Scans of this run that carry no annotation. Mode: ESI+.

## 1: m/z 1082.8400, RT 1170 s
MZ	RelativeIntensity
937.8258	6.8
953.6044	14.1
954.6830	100.0
955.7495	30.0

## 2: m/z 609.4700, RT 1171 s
MZ	RelativeIntensity
515.3635	4.1
531.3982	20.9
532.4608	6.8
559.2808	10.2
577.4247	8.3
591.2514	100.0
592.3445	26.1

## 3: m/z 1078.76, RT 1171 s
MZ	RelativeIntensity
374.2943	19.1
428.2025	6.8
444.2061	21.1
794.7010	17.5
795.9880	5.8
818.8446	6.1
822.5812	23.0
856.4886	5.9
875.9258	5.7
905.6653	8.8
951.7473	100.0
952.7367	21.4
953.6453	12.2
1016.8690	10.7
1046.7694	83.9
1047.7660	26.2
1048.7428	32.2
1060.3147	5.5

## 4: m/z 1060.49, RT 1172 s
MZ	RelativeIntensity
689.3783	4.2
785.4750	10.8
817.4774	5.1
867.3441	5.0
881.5458	11.0
899.4479	6.9
913.5776	16.6
914.5546	9.1
931.4480	7.8
945.4459	9.8
963.2950	4.4
977.5524	7.8
985.3153	4.4
995.4133	15.1
1009.5715	22.9
1027.4247	100.0
1041.5702	29.2

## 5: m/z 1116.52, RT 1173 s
MZ	RelativeIntensity
813.5325	10.9
846.8518	17.0
847.5238	42.9
848.6222	14.9
969.6357	61.5
970.6724	9.4
971.5664	9.7
988.8373	16.5
1019.5602	14.3
1049.7029	19.5
1050.9434	9.7
1051.6560	10.4
1081.5048	100.0
1082.7333	25.9
1083.8033	80.7
1094.0283	10.2
1097.4856	10.6
1099.5819	11.3

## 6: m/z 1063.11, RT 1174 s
MZ	RelativeIntensity
444.4542	12.8
445.3710	14.0
805.6716	17.9
879.7821	13.7
883.6061	29.4
885.3054	16.6
902.1284	11.2
916.3917	31.8
935.6112	16.1
968.5620	16.9
986.2981	17.9
1019.4427	21.9
1029.7864	27.9
1030.8518	66.7
1031.7623	100.0
1032.7450	85.6
1033.8864	29.3
1053.8151	18.5

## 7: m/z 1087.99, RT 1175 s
MZ	RelativeIntensity
939.7814	17.4
940.8174	100.0
941.8323	29.0
942.7788	6.5
1027.7268	11.1
1028.7834	8.7
1029.7561	6.8

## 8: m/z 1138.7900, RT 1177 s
MZ	RelativeIntensity
1010.0332	4.4
1011.1600	37.8
1011.8092	100.0
1012.7401	51.0

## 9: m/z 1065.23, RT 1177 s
MZ	RelativeIntensity
488.3604	17.1
532.5598	13.5
708.7641	11.6
780.7668	21.8
836.9004	12.5
865.6525	11.0
880.8104	18.6
898.4065	12.7
927.5909	15.6
938.3914	18.2
954.7043	13.1
995.4146	11.4
1001.8259	15.7
1004.8354	13.4
1032.6687	94.5
1033.8070	100.0
1034.9138	47.9
1035.9114	18.8

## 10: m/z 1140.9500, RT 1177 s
MZ	RelativeIntensity
1011.9845	25.0
1012.7673	100.0
1013.7098	33.5
1014.8407	7.3

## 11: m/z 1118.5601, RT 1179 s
MZ	RelativeIntensity
651.2314	4.0
811.4231	4.0
843.4973	12.2
875.2413	8.3
907.2819	5.4
957.6047	5.0
971.7817	9.9
972.8395	4.2
1003.3733	4.2
1021.0393	6.4
1035.6472	4.5
1052.9587	4.9
1053.6290	12.8
1066.8188	5.3
1067.6522	26.5
1084.9618	18.6
1085.6167	100.0
1099.3389	24.2

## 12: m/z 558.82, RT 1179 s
MZ	RelativeIntensity
300.3004	8.8
455.2686	5.8
459.4195	8.8
488.5606	7.5
494.7328	7.3
498.4267	5.8
499.4741	41.7
500.3788	24.0
503.2776	19.2
515.3759	100.0
516.3751	12.9
526.3600	6.2
531.4219	34.4
532.7614	9.4
541.3018	24.8
542.4957	21.3
543.5116	8.0
552.4275	6.9

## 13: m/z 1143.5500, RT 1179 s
MZ	RelativeIntensity
995.9740	17.0
996.8346	100.0
997.8146	38.8
998.7979	12.6
1013.8610	5.8
1014.7935	11.7
1015.7928	28.5
1016.7150	7.4
1084.9266	7.9
1085.9861	7.6

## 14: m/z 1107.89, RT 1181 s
MZ	RelativeIntensity
376.3787	25.6
891.3925	16.9
923.4333	16.4
946.4668	15.1
959.4249	12.1
960.3524	12.9
961.3695	15.0
961.9830	11.9
979.5397	43.8
981.7573	22.0
1049.0178	19.1
1049.9435	15.1
1074.5840	31.9
1075.6514	54.4
1076.6989	100.0
1077.8676	55.5
1088.3352	15.6
1089.8135	13.8

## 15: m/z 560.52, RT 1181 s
MZ	RelativeIntensity
292.2371	8.2
445.4687	15.4
455.3234	7.1
473.1371	7.2
487.3214	100.0
488.4557	7.6
489.7200	11.0
500.4646	18.3
501.4678	12.0
503.7010	11.1
504.4748	7.3
516.5521	95.4
517.5641	8.7
530.3242	7.8
533.8625	9.2
542.4615	71.7
544.4364	13.9
552.2397	11.5

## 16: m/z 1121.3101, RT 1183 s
MZ	RelativeIntensity
778.7188	11.3
788.2554	10.8
822.6359	14.7
911.3092	11.1
916.8145	12.6
922.8260	13.1
937.0149	24.1
942.5905	25.0
959.8143	12.6
960.6428	14.2
974.5715	36.5
993.7430	67.1
994.5394	26.4
1058.9159	17.7
1060.3761	23.1
1088.4872	86.9
1089.6436	100.0
1090.7476	72.3

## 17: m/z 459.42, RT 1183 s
MZ	RelativeIntensity
174.9619	6.3
236.1142	5.9
262.0311	8.1
282.2752	6.8
300.0399	12.7
332.3069	9.7
335.3104	6.1
411.3281	16.0
415.0353	16.3
427.4250	18.7
430.7912	44.2
431.4048	100.0
432.2198	23.3
435.4988	21.9
441.5014	11.0
442.3270	8.6
444.3953	97.7
445.3773	71.4

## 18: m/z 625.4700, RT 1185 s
MZ	RelativeIntensity
521.4449	25.4
522.3903	8.4
537.7488	25.8
538.4495	100.0
539.3529	30.3
564.7482	5.2
565.3719	50.4
566.3569	27.6
581.3291	55.7
582.4406	15.1
607.3898	99.0
608.3174	27.1

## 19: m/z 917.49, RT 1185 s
MZ	RelativeIntensity
598.0635	7.7
693.1948	10.0
724.9829	8.1
756.6105	11.9
757.4404	8.4
788.6868	11.1
789.6453	8.8
819.5367	9.4
820.6011	13.7
821.5958	19.0
853.0649	27.1
853.7495	12.1
856.8751	8.8
884.7295	77.4
885.5094	100.0
886.8446	19.9
898.7858	7.6
899.8148	8.1

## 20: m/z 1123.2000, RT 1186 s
MZ	RelativeIntensity
488.4596	10.4
532.6332	10.4
648.2616	17.9
686.3082	12.0
692.5804	13.1
839.2024	25.8
923.6571	19.6
995.5487	21.5
1000.8535	15.8
1059.0710	17.3
1059.8925	35.2
1089.6881	42.5
1090.9222	95.0
1092.1051	100.0
1092.9867	15.9
1096.1501	9.9
1104.8302	15.8
1106.7461	26.6

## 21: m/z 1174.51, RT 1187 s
MZ	RelativeIntensity
711.4286	8.2
808.1635	7.0
841.4794	6.9
872.8483	6.9
904.4274	22.4
905.5886	33.4
996.6021	9.9
1027.8510	53.4
1028.7634	25.5
1029.8202	99.4
1046.6542	6.0
1071.7792	12.2
1075.8434	14.2
1107.7124	7.3
1114.0757	9.4
1139.4615	100.0
1141.5670	63.6
1142.6611	12.9

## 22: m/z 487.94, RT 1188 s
MZ	RelativeIntensity
332.1664	6.8
358.1049	5.2
360.0079	5.0
416.3727	4.4
419.3867	8.5
428.4752	7.4
443.1576	6.5
444.4802	12.9
445.2243	8.7
446.0244	6.2
455.4779	6.4
459.3462	41.5
460.3270	63.3
461.6860	4.9
470.5652	5.8
472.3713	37.5
473.3601	100.0
474.4677	23.8

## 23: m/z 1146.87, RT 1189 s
MZ	RelativeIntensity
998.1012	7.4
999.0768	28.5
999.9008	100.0
1000.8563	20.8
1041.8522	4.9

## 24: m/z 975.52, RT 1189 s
MZ	RelativeIntensity
424.6571	18.7
577.8126	30.2
614.2520	15.6
716.3651	13.2
751.3232	19.7
783.2134	19.0
813.4579	31.2
814.7084	60.0
861.2329	11.3
877.6976	79.5
879.8027	29.4
901.7102	19.3
910.5615	23.4
928.7278	17.0
942.7126	100.0
943.6553	39.1
944.7799	45.8
956.6194	13.2

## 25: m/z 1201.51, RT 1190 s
MZ	RelativeIntensity
1053.3152	6.0
1053.9271	55.6
1054.8810	100.0
1055.8647	29.9
1056.9315	7.1
1071.7777	10.3
1072.7394	31.2
1073.7961	9.4
1143.7899	4.9

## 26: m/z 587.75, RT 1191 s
MZ	RelativeIntensity
289.0768	9.0
444.9889	16.2
467.7148	11.7
475.4141	14.2
482.5602	36.2
500.5582	11.9
506.9412	16.9
511.5389	66.1
512.4963	21.9
527.2040	100.0
529.7025	19.8
543.3362	68.7
544.3243	10.6
555.9266	12.9
556.6454	10.5
559.4374	35.8
569.4059	10.7
571.1993	21.4

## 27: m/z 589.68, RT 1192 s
MZ	RelativeIntensity
500.4870	5.2
515.6081	25.1
516.4572	100.0
537.0816	7.2
557.6509	7.3
573.4312	10.2

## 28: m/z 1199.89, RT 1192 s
MZ	RelativeIntensity
1053.8551	100.0
1054.8375	48.4
1070.9500	20.9
1071.7941	55.6
1072.8854	13.3
1095.9821	4.9

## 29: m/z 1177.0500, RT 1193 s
MZ	RelativeIntensity
900.8696	4.7
901.5131	7.9
983.2970	6.1
997.4076	10.9
998.5510	6.3
1015.4452	6.6
1029.6187	26.6
1030.5454	27.4
1047.3693	7.1
1061.4513	5.7
1072.5070	6.6
1079.5833	8.1
1093.4423	6.1
1111.6840	8.2
1125.4794	18.2
1143.5476	100.0
1156.9978	5.0
1157.6461	14.3

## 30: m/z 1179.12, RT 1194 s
MZ	RelativeIntensity
947.0304	11.9
994.6523	10.8
999.6471	15.6
1017.8408	12.1
1018.6508	40.6
1019.6813	12.1
1031.4171	80.3
1032.5944	39.4
1033.6425	12.0
1072.7059	28.8
1109.7417	13.1
1117.7404	11.1
1118.7426	12.7
1131.6406	12.8
1145.3912	21.9
1146.6278	100.0
1147.7040	21.8
1148.7383	31.8

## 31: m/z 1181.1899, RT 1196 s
MZ	RelativeIntensity
590.8492	10.8
896.9282	17.5
956.6672	15.0
978.9315	9.7
996.0305	9.3
996.8903	14.6
1052.8301	24.1
1054.7667	11.1
1058.3691	11.5
1074.5077	10.7
1084.0588	13.8
1105.2444	12.3
1147.8286	25.0
1148.7952	100.0
1150.0587	69.9
1150.9371	26.6
1163.4215	12.2
1179.5660	15.3

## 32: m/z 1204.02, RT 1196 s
MZ	RelativeIntensity
1056.0458	17.7
1056.9456	100.0
1057.8650	30.3
1058.9570	8.2
1143.9678	10.0
1144.8569	14.8
1145.8444	5.4

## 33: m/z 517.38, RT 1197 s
MZ	RelativeIntensity
316.1616	85.0
362.0474	57.6
418.9079	57.6
421.0757	97.0
421.9683	84.7
437.1046	56.8
451.4324	85.1
452.4529	84.8
454.0930	65.8
457.3868	98.9
464.3177	100.0
489.5462	72.3
499.7206	88.7
502.1959	59.4
502.9943	67.9
503.5991	63.3
504.9571	69.7
506.1704	88.7

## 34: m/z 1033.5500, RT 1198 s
MZ	RelativeIntensity
648.2458	13.5
649.4162	22.9
744.6324	11.0
758.5612	13.6
790.2521	14.6
808.1503	24.8
822.4357	11.5
840.3368	34.0
854.4442	13.4
872.9816	11.8
936.3850	15.7
950.3645	13.7
968.0728	16.4
968.7609	23.1
982.2220	13.2
1000.4187	100.0
1001.7107	24.4
1014.4967	15.6

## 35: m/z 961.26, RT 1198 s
MZ	RelativeIntensity
488.4953	7.4
575.5530	4.7
678.7092	4.3
724.5110	4.4
746.4489	6.7
777.4609	4.4
803.7234	5.4
835.0232	5.4
860.8594	4.9
884.5249	6.6
898.1475	7.0
898.8716	21.9
900.8533	7.2
928.4684	14.3
930.1619	27.0
930.9185	100.0
931.7095	21.4
933.0099	21.5

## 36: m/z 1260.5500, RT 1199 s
MZ	RelativeIntensity
1112.3512	9.2
1112.9977	24.4
1113.9680	19.6
1115.0100	9.0
1131.7395	8.7
1132.6995	16.9
1199.9098	7.2
1201.8240	100.0
1202.9460	9.1

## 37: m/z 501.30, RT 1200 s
MZ	RelativeIntensity
236.1090	13.7
341.2427	4.1
357.0029	4.4
445.4797	6.5
457.8087	6.7
469.3153	11.6
470.3023	4.5
471.3800	5.5
472.3221	17.0
473.4695	16.6
474.4521	19.6
479.5475	5.1
482.3810	100.0
483.4383	19.6
485.3373	8.1
487.4152	15.4

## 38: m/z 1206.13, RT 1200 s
MZ	RelativeIntensity
1057.0701	17.9
1058.1501	49.0
1058.9401	100.0
1059.9298	21.9
1060.8949	5.1
1100.8274	4.0

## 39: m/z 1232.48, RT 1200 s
MZ	RelativeIntensity
958.0389	12.7
962.6776	18.9
964.2230	15.8
1054.8066	19.5
1072.4607	15.9
1085.2365	19.5
1085.9607	56.2
1086.7832	45.4
1087.7421	100.0
1088.8042	13.7
1127.5663	14.3
1129.7931	46.4
1157.9296	17.3
1187.8174	19.6
1197.5864	26.9
1198.6217	46.8
1199.6686	40.4
1200.6626	43.7

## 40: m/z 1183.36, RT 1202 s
MZ	RelativeIntensity
590.7993	32.5
927.7052	21.6
977.2325	22.7
1003.8640	22.4
1025.7235	23.8
1038.9015	24.5
1054.0723	26.7
1055.8040	77.8
1056.9342	39.4
1072.2714	32.3
1099.1418	33.8
1113.0486	35.2
1126.3173	100.0
1135.3055	20.9
1149.5264	36.2
1150.8407	83.3
1152.0004	52.6
1165.0657	49.5

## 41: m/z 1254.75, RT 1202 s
MZ	RelativeIntensity
970.8197	5.4
1057.6947	9.2
1111.6683	11.1
1127.2078	40.2
1127.8928	100.0
1128.7756	46.6
1185.4758	11.7
1222.1715	4.5
1222.9688	30.7
1223.9559	22.2
1224.9849	7.1

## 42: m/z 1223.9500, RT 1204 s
MZ	RelativeIntensity
633.4749	16.8
822.4384	9.5
893.4933	12.1
963.7115	10.4
982.5245	10.2
984.7240	10.7
1007.6722	14.7
1072.8085	19.7
1076.5042	13.0
1077.5295	46.4
1145.6519	9.7
1149.2097	11.7
1160.9594	8.2
1191.1046	28.1
1191.7861	16.2
1192.8110	100.0
1194.0309	29.8
1194.9500	12.5

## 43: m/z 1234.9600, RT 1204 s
MZ	RelativeIntensity
959.7213	6.2
991.3456	9.3
1055.5332	30.9
1056.5035	23.1
1073.6846	14.4
1087.5419	99.0
1088.5801	100.0
1089.8938	6.7
1119.2762	6.2
1127.8058	11.1
1130.6667	13.0
1160.6835	6.8
1169.5245	8.6
1175.4551	14.3
1183.5879	13.2
1201.5435	85.8
1202.7188	5.7
1215.7096	12.5

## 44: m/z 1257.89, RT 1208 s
MZ	RelativeIntensity
1111.8501	100.0
1112.8962	60.4
1113.9037	15.3
1128.6895	4.2
1129.8068	20.6
1130.7999	6.4

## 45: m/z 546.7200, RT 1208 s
MZ	RelativeIntensity
459.2556	34.2
463.5234	22.9
466.9605	30.0
474.3354	50.1
475.4823	100.0
482.5347	27.3
487.3341	96.4
491.2148	25.6
501.4351	24.2
514.5030	28.8
515.5712	27.0
517.4362	31.0
518.5992	76.6
519.4850	76.7
522.7814	29.3
528.5012	87.7
529.5610	74.1
532.3902	56.5

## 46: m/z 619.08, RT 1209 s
MZ	RelativeIntensity
529.2419	6.6
545.2318	100.0
545.9520	38.3
602.2963	16.3

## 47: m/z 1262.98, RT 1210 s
MZ	RelativeIntensity
1114.1864	6.1
1115.2094	28.8
1115.9755	100.0
1116.9569	22.7
1117.9565	5.0
1157.7819	4.2
1201.9066	6.6
1202.9519	4.2
1203.8649	7.8

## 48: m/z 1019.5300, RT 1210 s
MZ	RelativeIntensity
956.8219	21.8
986.8534	5.0
988.1863	31.8
988.8624	100.0
990.0673	8.7
991.0565	4.3

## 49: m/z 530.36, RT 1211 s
MZ	RelativeIntensity
459.4623	8.2
461.4825	4.1
472.3456	27.1
474.3964	9.5
475.4111	53.2
485.3715	31.3
486.3833	9.6
487.4244	100.0
489.4698	21.4
502.4119	14.1
503.4228	71.7
513.2018	8.4

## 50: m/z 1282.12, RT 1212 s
MZ	RelativeIntensity
914.8521	24.7
1052.7787	26.1
1057.6564	84.9
1065.7079	20.8
1086.1503	25.2
1111.7057	66.5
1134.6389	37.7
1152.8915	28.3
1183.8108	24.4
1184.9817	58.2
1185.6910	39.0
1222.2004	21.7
1248.6340	26.0
1249.8431	77.8
1250.9075	100.0
1251.9030	54.1
1253.1259	65.9
1263.9873	29.7

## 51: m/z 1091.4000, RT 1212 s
MZ	RelativeIntensity
642.4123	14.1
654.2852	8.7
665.7253	11.5
802.4271	8.2
834.5592	10.5
846.9530	10.2
848.7560	9.1
898.5336	16.6
930.3392	8.4
1026.1936	22.3
1027.2219	16.0
1040.8221	8.8
1058.3632	100.0
1059.5487	22.7
1060.8850	21.5
1068.1272	10.8
1072.4052	21.3
1073.7256	8.6

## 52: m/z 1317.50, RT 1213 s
MZ	RelativeIntensity
1169.9424	100.0
1170.9098	62.1
1171.8922	48.2
1172.8922	5.1
1187.8167	11.1
1188.8146	41.2
1189.9277	10.3
1212.8743	6.0
1258.0225	4.1
1260.0342	15.9

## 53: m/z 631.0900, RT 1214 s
MZ	RelativeIntensity
557.6826	100.0
558.5295	24.7
559.3202	4.1
587.2653	9.0
613.2558	10.2

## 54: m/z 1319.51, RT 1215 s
MZ	RelativeIntensity
1171.9514	14.3
1172.9463	7.8
1259.8912	100.0
1260.9230	27.5

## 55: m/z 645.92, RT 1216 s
MZ	RelativeIntensity
405.1032	6.7
428.7171	6.0
518.8461	9.0
530.7781	6.3
535.4818	5.4
573.0046	25.5
580.7875	9.2
585.3030	5.6
587.4799	9.3
599.8665	7.3
602.4246	9.5
609.2625	51.9
612.8314	7.2
613.6815	8.5
614.5957	10.2
627.3503	100.0
628.4442	17.8
629.2310	5.3

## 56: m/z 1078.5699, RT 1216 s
MZ	RelativeIntensity
720.4712	4.2
794.7017	5.3
894.5896	8.6
919.6827	5.3
951.0115	4.5
951.7196	35.0
1014.8887	22.2
1015.8010	14.1
1046.0846	18.1
1046.8799	100.0
1047.8635	62.3

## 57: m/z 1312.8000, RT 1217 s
MZ	RelativeIntensity
1028.8093	4.7
1115.8368	8.5
1169.6877	7.0
1184.6659	8.9
1185.7587	100.0
1186.9196	12.0
1243.4802	9.6
1281.0439	29.7
1282.0259	18.7
1283.1257	4.9

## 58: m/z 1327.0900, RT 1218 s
MZ	RelativeIntensity
593.6709	48.1
726.6202	41.5
842.3542	55.3
975.6849	42.6
1013.6255	43.0
1112.8041	50.0
1141.6603	39.0
1179.9015	53.7
1199.9712	40.8
1262.5945	70.2
1267.9630	66.6
1269.5312	36.6
1280.0199	45.7
1281.9336	93.1
1289.1237	52.1
1299.9003	43.9
1305.8219	100.0
1307.5720	38.5

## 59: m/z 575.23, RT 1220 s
MZ	RelativeIntensity
250.7590	19.0
292.3099	34.1
333.2381	85.6
334.2937	100.0
346.3365	16.5
349.9271	22.0
484.1414	27.9
487.5222	26.0
501.4469	19.0
510.2583	20.3
511.1801	32.8
525.3857	24.5
526.1505	48.3
542.5175	29.8
555.9360	16.9
556.7285	33.1
557.7048	41.7
558.5968	34.4

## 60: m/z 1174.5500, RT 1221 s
MZ	RelativeIntensity
957.7378	7.3
968.2609	7.1
968.8875	6.2
985.9879	10.4
986.8575	23.0
987.7915	6.4
999.8287	4.9
1000.8000	22.3
1046.7258	9.6
1095.9225	6.7
1111.9515	7.9
1114.0774	7.9
1127.9254	5.9
1141.2427	25.3
1141.9669	100.0
1143.0491	48.7
1155.9219	4.6
1172.9551	10.2

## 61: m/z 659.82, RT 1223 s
MZ	RelativeIntensity
481.2004	6.2
490.1543	16.9
506.0693	13.2
513.0223	4.1
522.1136	9.6
538.1991	16.2
554.0147	13.5
570.0654	22.4
579.5626	13.1
586.3268	100.0
587.0349	53.6
607.2761	4.5
623.2141	5.4
641.3268	22.8
643.1506	79.2
644.1005	4.3

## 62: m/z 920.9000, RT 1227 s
MZ	RelativeIntensity
636.6023	17.5
637.7036	5.0
650.5334	5.4
664.5614	5.2
704.5927	18.1
705.6276	6.8
733.6770	6.1
747.5707	6.3
792.8566	6.1
793.7716	5.1
858.8207	15.0
859.7712	10.0
860.7756	6.5
888.7750	100.0
889.8429	56.9
890.7710	15.8
902.7333	8.8
903.8163	5.6

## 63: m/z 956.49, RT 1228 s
MZ	RelativeIntensity
535.4795	100.0
643.7702	18.6
657.6660	25.2
662.6994	16.3
698.1165	29.2
700.4628	15.7
768.6024	59.4
809.7810	31.8
870.5216	15.4
893.6438	34.6
897.2313	15.3
900.7769	16.6
913.7347	48.4
923.5365	87.7
924.7546	32.8
925.9053	82.3
937.6765	96.4
942.7169	19.2

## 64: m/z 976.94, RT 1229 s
MZ	RelativeIntensity
374.3110	22.2
375.4222	4.4
444.4057	14.7
692.7286	4.8
694.3502	11.8
708.5161	4.9
720.5807	7.3
760.6117	6.2
762.8580	12.3
789.4591	4.8
791.8773	8.7
914.4883	5.9
916.7908	27.2
944.7854	53.4
946.1433	57.1
946.8760	100.0
960.9966	7.8

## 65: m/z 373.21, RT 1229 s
MZ	RelativeIntensity
149.1447	5.7
161.1322	4.7
163.0488	4.4
172.9588	4.9
175.1279	7.8
193.0565	6.2
203.1508	4.3
213.1058	4.6
229.0475	5.8
243.2280	4.7
247.2948	6.7
258.9375	4.4
315.2806	4.4
337.3591	27.9
355.3410	100.0
358.2715	5.5

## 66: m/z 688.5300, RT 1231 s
MZ	RelativeIntensity
351.1353	7.0
494.3337	6.2
503.2944	8.3
519.1676	19.9
535.3798	12.1
547.3071	11.3
583.2015	9.4
595.9521	64.2
597.0606	13.7
598.9523	6.3
599.5588	14.0
608.9127	10.0
614.9327	18.9
615.6538	64.3
656.8225	8.0
669.6799	7.3
670.5038	7.3
672.3613	100.0

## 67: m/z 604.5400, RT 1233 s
MZ	RelativeIntensity
339.9741	16.1
346.7139	11.9
476.0006	17.5
477.2990	12.3
492.0804	25.1
501.4941	26.8
507.8353	47.2
518.5438	11.8
524.0201	22.0
545.3160	69.8
547.5619	11.5
568.3046	13.9
571.8711	57.0
573.2385	25.0
574.6781	21.2
576.2543	12.9
586.4313	44.1
587.8656	100.0

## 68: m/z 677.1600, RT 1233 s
MZ	RelativeIntensity
587.7501	18.5
588.4651	7.8
602.9846	20.8
603.6533	100.0
604.5339	35.3
608.5229	7.0
630.5042	4.6
631.6301	4.2
641.2673	4.3
644.1743	4.6
645.2867	19.8
658.9915	18.0
660.1670	29.7
661.0081	20.6

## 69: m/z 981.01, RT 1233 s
MZ	RelativeIntensity
694.6024	5.9
695.6708	17.7
696.7281	7.4
709.7084	6.3
723.5747	5.5
763.7099	11.9
764.6442	5.4
792.7098	7.9
806.7158	10.4
852.8350	5.3
917.9004	12.1
918.8337	10.4
919.8751	6.3
947.7363	100.0
948.8870	77.3
949.8628	25.6

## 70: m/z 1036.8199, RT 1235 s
MZ	RelativeIntensity
375.3358	5.0
752.7055	13.0
753.7111	9.0
779.7941	4.9
780.5900	4.8
820.4578	9.9
849.5597	7.2
850.1810	4.8
909.7057	5.0
974.8169	11.3
975.6903	10.9
976.8798	4.2
978.8514	39.8
1003.8712	30.5
1004.8685	100.0
1005.9183	58.3
1006.8628	7.7

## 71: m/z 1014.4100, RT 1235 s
MZ	RelativeIntensity
565.3561	83.7
597.4492	43.6
610.5670	20.7
715.6017	82.7
716.8344	37.6
757.1711	29.8
867.3721	26.1
867.9775	22.9
883.5653	32.9
886.6190	22.7
927.7927	19.6
953.7174	25.7
980.9135	21.4
981.7983	69.1
982.8740	41.6
983.8744	68.6
995.5177	100.0
996.7960	21.3

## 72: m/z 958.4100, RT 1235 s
MZ	RelativeIntensity
669.3843	9.5
861.4225	12.0
893.3011	25.6
907.5985	6.2
925.0439	18.7
925.6798	100.0
939.3488	5.7

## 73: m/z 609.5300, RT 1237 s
MZ	RelativeIntensity
503.5382	4.0
531.3589	5.5
533.4540	37.8
534.4725	13.9
536.3901	66.3
537.4765	24.5
549.8057	14.9
550.4834	100.0
551.3752	34.4
563.3372	10.2
564.3225	4.8
565.4399	39.4
566.5519	13.7
591.3831	71.6
592.3546	23.4

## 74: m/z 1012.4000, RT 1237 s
MZ	RelativeIntensity
476.5113	36.2
612.8643	24.8
696.7648	23.4
733.1299	28.0
783.8132	25.8
823.8821	53.6
824.7976	77.0
825.8112	29.2
867.8904	37.0
883.6245	23.3
939.0062	25.9
951.6708	26.1
967.6464	36.7
975.4968	54.4
980.9945	52.7
993.4658	54.2
994.3649	100.0
995.8015	24.5

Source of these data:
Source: Okeania lorea
Mass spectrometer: LTQ Advantage Max spectrometer
Study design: Cyanobacterial samples identified as Okeania lorea were analysed by LC-MS/MS for GNPS molecular networking.
Method: LTQ Advantage Max
Title: Cyanobacteria, Okeania lorea
